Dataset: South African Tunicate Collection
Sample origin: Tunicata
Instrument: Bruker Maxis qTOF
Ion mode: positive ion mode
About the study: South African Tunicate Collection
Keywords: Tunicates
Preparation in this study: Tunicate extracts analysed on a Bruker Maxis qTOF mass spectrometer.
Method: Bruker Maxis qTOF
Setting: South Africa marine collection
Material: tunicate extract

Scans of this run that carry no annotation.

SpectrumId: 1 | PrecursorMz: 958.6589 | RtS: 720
| Mass | Abundance |
| ----- | ----- |
| 321.138 | 9.4 |
| 331.115 | 15.0 |
| 349.131 | 42.4 |
| 406.191 | 13.9 |
| 423.200 | 10.7 |
| 670.499 | 14.5 |
| 898.633 | 24.5 |
| 902.596 | 9.5 |
| 956.645 | 26.6 |
| 958.659 | 100.0 |
END

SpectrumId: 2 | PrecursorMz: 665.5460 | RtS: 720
| Mass | Abundance |
| ----- | ----- |
| 174.131 | 10.8 |
| 202.124 | 9.4 |
| 204.140 | 20.4 |
| 276.125 | 15.2 |
| 294.136 | 31.8 |
| 406.262 | 23.0 |
| 446.254 | 43.3 |
| 558.376 | 100.0 |
| 559.383 | 11.9 |
| 662.473 | 23.8 |
END

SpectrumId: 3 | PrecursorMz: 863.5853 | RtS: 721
| Mass | Abundance |
| ----- | ----- |
| 231.107 | 11.9 |
| 287.094 | 13.9 |
| 311.114 | 22.9 |
| 333.096 | 20.5 |
| 351.111 | 22.6 |
| 575.434 | 24.7 |
| 743.539 | 12.6 |
| 803.568 | 19.2 |
| 861.569 | 97.6 |
| 863.591 | 100.0 |
END

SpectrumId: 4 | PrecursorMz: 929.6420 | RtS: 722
| Mass | Abundance |
| ----- | ----- |
| 173.129 | 9.8 |
| 344.190 | 6.1 |
| 349.182 | 6.1 |
| 479.312 | 6.1 |
| 575.433 | 7.7 |
| 817.511 | 8.2 |
| 869.631 | 14.8 |
| 870.626 | 11.8 |
| 927.596 | 6.5 |
| 929.643 | 100.0 |
END

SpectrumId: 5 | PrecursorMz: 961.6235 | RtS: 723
| Mass | Abundance |
| ----- | ----- |
| 303.121 | 14.6 |
| 331.115 | 21.4 |
| 349.129 | 54.3 |
| 350.131 | 11.1 |
| 901.592 | 15.7 |
| 902.599 | 11.4 |
| 957.635 | 10.7 |
| 958.654 | 89.7 |
| 959.656 | 47.7 |
| 961.618 | 100.0 |
END

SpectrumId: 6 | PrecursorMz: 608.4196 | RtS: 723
| Mass | Abundance |
| ----- | ----- |
| 110.091 | 5.7 |
| 253.074 | 6.1 |
| 605.401 | 12.3 |
| 605.489 | 4.3 |
| 606.423 | 9.8 |
| 606.587 | 4.4 |
| 608.418 | 100.0 |
END

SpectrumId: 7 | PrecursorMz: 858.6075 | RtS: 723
| Mass | Abundance |
| ----- | ----- |
| 237.110 | 25.6 |
| 293.098 | 28.2 |
| 306.108 | 27.1 |
| 309.101 | 26.2 |
| 311.111 | 28.6 |
| 351.103 | 40.6 |
| 801.540 | 53.6 |
| 855.603 | 65.2 |
| 856.601 | 54.6 |
| 858.597 | 100.0 |
END

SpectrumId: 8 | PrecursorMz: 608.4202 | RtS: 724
| Mass | Abundance |
| ----- | ----- |
| 282.276 | 1.7 |
| 355.081 | 2.0 |
| 501.047 | 2.5 |
| 554.349 | 2.7 |
| 569.297 | 2.7 |
| 602.988 | 3.0 |
| 605.421 | 3.9 |
| 606.362 | 2.3 |
| 606.429 | 3.6 |
| 608.418 | 100.0 |
END

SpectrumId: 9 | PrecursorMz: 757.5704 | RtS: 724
| Mass | Abundance |
| ----- | ----- |
| 321.157 | 4.3 |
| 376.240 | 4.2 |
| 431.250 | 11.3 |
| 432.233 | 7.4 |
| 515.376 | 10.9 |
| 516.379 | 4.4 |
| 561.389 | 4.4 |
| 645.438 | 15.3 |
| 646.446 | 6.1 |
| 757.566 | 100.0 |
END

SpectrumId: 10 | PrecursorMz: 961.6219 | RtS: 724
| Mass | Abundance |
| ----- | ----- |
| 285.114 | 9.1 |
| 303.121 | 14.0 |
| 321.133 | 9.3 |
| 331.118 | 10.4 |
| 349.128 | 28.3 |
| 367.138 | 11.3 |
| 901.599 | 15.7 |
| 958.655 | 67.2 |
| 959.656 | 42.7 |
| 961.618 | 100.0 |
END

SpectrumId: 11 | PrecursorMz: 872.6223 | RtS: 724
| Mass | Abundance |
| ----- | ----- |
| 277.097 | 17.6 |
| 289.159 | 14.6 |
| 305.106 | 10.6 |
| 316.158 | 13.3 |
| 318.163 | 10.1 |
| 323.109 | 15.1 |
| 360.149 | 13.4 |
| 814.555 | 10.3 |
| 870.605 | 54.5 |
| 872.619 | 100.0 |
END

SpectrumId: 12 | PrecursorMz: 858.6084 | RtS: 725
| Mass | Abundance |
| ----- | ----- |
| 245.080 | 47.8 |
| 293.170 | 50.2 |
| 309.099 | 52.7 |
| 311.116 | 84.5 |
| 315.086 | 50.2 |
| 351.102 | 62.8 |
| 367.177 | 44.9 |
| 801.539 | 58.0 |
| 855.595 | 100.0 |
| 856.589 | 54.6 |
END

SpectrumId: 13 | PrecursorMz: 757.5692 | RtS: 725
| Mass | Abundance |
| ----- | ----- |
| 285.013 | 3.2 |
| 320.107 | 3.2 |
| 431.252 | 8.2 |
| 432.239 | 7.3 |
| 515.383 | 14.0 |
| 516.386 | 4.6 |
| 533.319 | 4.5 |
| 645.444 | 12.6 |
| 646.445 | 9.5 |
| 757.571 | 100.0 |
END

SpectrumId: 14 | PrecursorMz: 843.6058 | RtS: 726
| Mass | Abundance |
| ----- | ----- |
| 305.154 | 10.0 |
| 601.423 | 9.9 |
| 649.479 | 7.8 |
| 671.456 | 8.2 |
| 731.481 | 13.4 |
| 761.607 | 8.8 |
| 775.517 | 8.5 |
| 783.586 | 16.2 |
| 784.578 | 12.6 |
| 843.609 | 100.0 |
END

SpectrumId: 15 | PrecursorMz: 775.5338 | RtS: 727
| Mass | Abundance |
| ----- | ----- |
| 267.086 | 8.2 |
| 285.097 | 4.7 |
| 391.278 | 4.2 |
| 551.282 | 4.1 |
| 663.405 | 15.2 |
| 664.406 | 5.0 |
| 665.413 | 4.7 |
| 717.522 | 4.5 |
| 719.469 | 4.1 |
| 775.529 | 100.0 |
END

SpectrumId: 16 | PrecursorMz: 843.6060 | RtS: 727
| Mass | Abundance |
| ----- | ----- |
| 161.113 | 4.8 |
| 601.414 | 4.6 |
| 732.469 | 7.5 |
| 761.603 | 4.5 |
| 762.605 | 6.8 |
| 783.574 | 13.2 |
| 784.582 | 4.8 |
| 786.580 | 8.0 |
| 795.569 | 4.6 |
| 843.605 | 100.0 |
END

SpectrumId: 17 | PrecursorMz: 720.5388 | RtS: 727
| Mass | Abundance |
| ----- | ----- |
| 234.152 | 9.5 |
| 280.156 | 10.0 |
| 346.274 | 8.3 |
| 392.277 | 17.2 |
| 452.304 | 18.6 |
| 453.298 | 9.2 |
| 564.421 | 17.3 |
| 565.432 | 13.8 |
| 608.409 | 9.8 |
| 720.538 | 100.0 |
END

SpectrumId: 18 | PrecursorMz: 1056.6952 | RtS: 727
| Mass | Abundance |
| ----- | ----- |
| 335.804 | 5.7 |
| 371.214 | 5.5 |
| 398.198 | 10.5 |
| 416.210 | 6.3 |
| 444.205 | 9.9 |
| 944.554 | 7.3 |
| 996.661 | 10.6 |
| 997.681 | 8.1 |
| 1053.730 | 5.8 |
| 1056.686 | 100.0 |
END

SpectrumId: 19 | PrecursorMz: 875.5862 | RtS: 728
| Mass | Abundance |
| ----- | ----- |
| 259.096 | 9.5 |
| 277.108 | 7.2 |
| 305.101 | 17.3 |
| 306.108 | 7.5 |
| 323.112 | 36.8 |
| 812.596 | 8.5 |
| 815.561 | 10.9 |
| 872.616 | 53.4 |
| 873.620 | 34.4 |
| 875.581 | 100.0 |
END

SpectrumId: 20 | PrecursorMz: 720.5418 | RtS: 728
| Mass | Abundance |
| ----- | ----- |
| 234.149 | 16.9 |
| 278.149 | 11.1 |
| 280.147 | 11.3 |
| 392.281 | 17.8 |
| 452.297 | 37.8 |
| 453.298 | 17.4 |
| 496.291 | 11.1 |
| 608.409 | 14.7 |
| 609.416 | 10.8 |
| 720.538 | 100.0 |
END

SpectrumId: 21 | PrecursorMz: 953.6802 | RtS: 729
| Mass | Abundance |
| ----- | ----- |
| 340.154 | 19.9 |
| 342.168 | 35.2 |
| 388.178 | 38.2 |
| 406.180 | 40.3 |
| 444.230 | 19.3 |
| 519.370 | 21.0 |
| 838.645 | 20.2 |
| 896.613 | 19.1 |
| 950.615 | 20.4 |
| 953.679 | 100.0 |
END

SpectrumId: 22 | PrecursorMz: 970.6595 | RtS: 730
| Mass | Abundance |
| ----- | ----- |
| 122.092 | 12.7 |
| 308.168 | 12.5 |
| 326.176 | 8.2 |
| 382.161 | 8.5 |
| 400.174 | 13.0 |
| 418.186 | 35.8 |
| 419.179 | 8.0 |
| 910.633 | 15.7 |
| 911.653 | 10.4 |
| 970.659 | 100.0 |
END

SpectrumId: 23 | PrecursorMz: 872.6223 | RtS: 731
| Mass | Abundance |
| ----- | ----- |
| 259.099 | 16.9 |
| 277.108 | 20.2 |
| 305.103 | 36.5 |
| 323.115 | 65.5 |
| 362.161 | 16.6 |
| 812.602 | 18.3 |
| 815.565 | 35.3 |
| 816.569 | 17.8 |
| 870.607 | 22.3 |
| 872.620 | 100.0 |
END

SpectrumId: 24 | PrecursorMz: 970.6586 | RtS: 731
| Mass | Abundance |
| ----- | ----- |
| 372.182 | 5.6 |
| 383.168 | 6.2 |
| 400.174 | 5.2 |
| 418.186 | 16.3 |
| 738.495 | 5.8 |
| 798.508 | 5.9 |
| 910.646 | 11.4 |
| 911.655 | 12.1 |
| 968.693 | 5.6 |
| 970.658 | 100.0 |
END

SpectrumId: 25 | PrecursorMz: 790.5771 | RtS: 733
| Mass | Abundance |
| ----- | ----- |
| 146.983 | 8.9 |
| 184.072 | 18.2 |
| 259.094 | 9.8 |
| 465.235 | 8.9 |
| 548.392 | 9.4 |
| 566.328 | 8.0 |
| 678.455 | 10.8 |
| 786.556 | 11.2 |
| 788.561 | 8.6 |
| 790.576 | 100.0 |
END

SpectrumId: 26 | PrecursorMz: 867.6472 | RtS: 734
| Mass | Abundance |
| ----- | ----- |
| 305.106 | 38.6 |
| 323.113 | 47.1 |
| 362.163 | 74.3 |
| 380.171 | 30.6 |
| 486.364 | 26.5 |
| 519.370 | 31.1 |
| 810.581 | 35.9 |
| 812.594 | 100.0 |
| 865.638 | 46.9 |
| 867.639 | 68.5 |
END

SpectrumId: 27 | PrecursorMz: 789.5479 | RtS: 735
| Mass | Abundance |
| ----- | ----- |
| 184.074 | 8.4 |
| 235.096 | 8.8 |
| 279.086 | 9.0 |
| 677.423 | 15.3 |
| 678.449 | 21.4 |
| 785.559 | 7.6 |
| 786.048 | 16.1 |
| 786.579 | 24.8 |
| 787.589 | 17.6 |
| 789.549 | 100.0 |
END

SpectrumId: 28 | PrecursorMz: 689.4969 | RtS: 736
| Mass | Abundance |
| ----- | ----- |
| 215.163 | 4.6 |
| 353.120 | 10.2 |
| 465.245 | 16.4 |
| 466.252 | 9.4 |
| 577.371 | 33.4 |
| 578.382 | 8.5 |
| 579.394 | 5.2 |
| 686.442 | 6.9 |
| 687.515 | 11.6 |
| 689.499 | 100.0 |
END

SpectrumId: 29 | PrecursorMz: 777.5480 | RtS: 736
| Mass | Abundance |
| ----- | ----- |
| 167.989 | 9.6 |
| 184.074 | 9.9 |
| 221.082 | 21.8 |
| 249.080 | 20.4 |
| 267.092 | 33.5 |
| 603.393 | 7.8 |
| 606.391 | 8.5 |
| 663.393 | 17.7 |
| 775.532 | 74.2 |
| 777.547 | 100.0 |
END

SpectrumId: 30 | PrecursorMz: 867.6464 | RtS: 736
| Mass | Abundance |
| ----- | ----- |
| 236.175 | 41.9 |
| 360.147 | 52.7 |
| 362.160 | 44.3 |
| 400.252 | 36.6 |
| 519.364 | 49.0 |
| 700.487 | 47.3 |
| 760.498 | 42.9 |
| 810.581 | 48.7 |
| 865.638 | 61.1 |
| 867.639 | 100.0 |
END
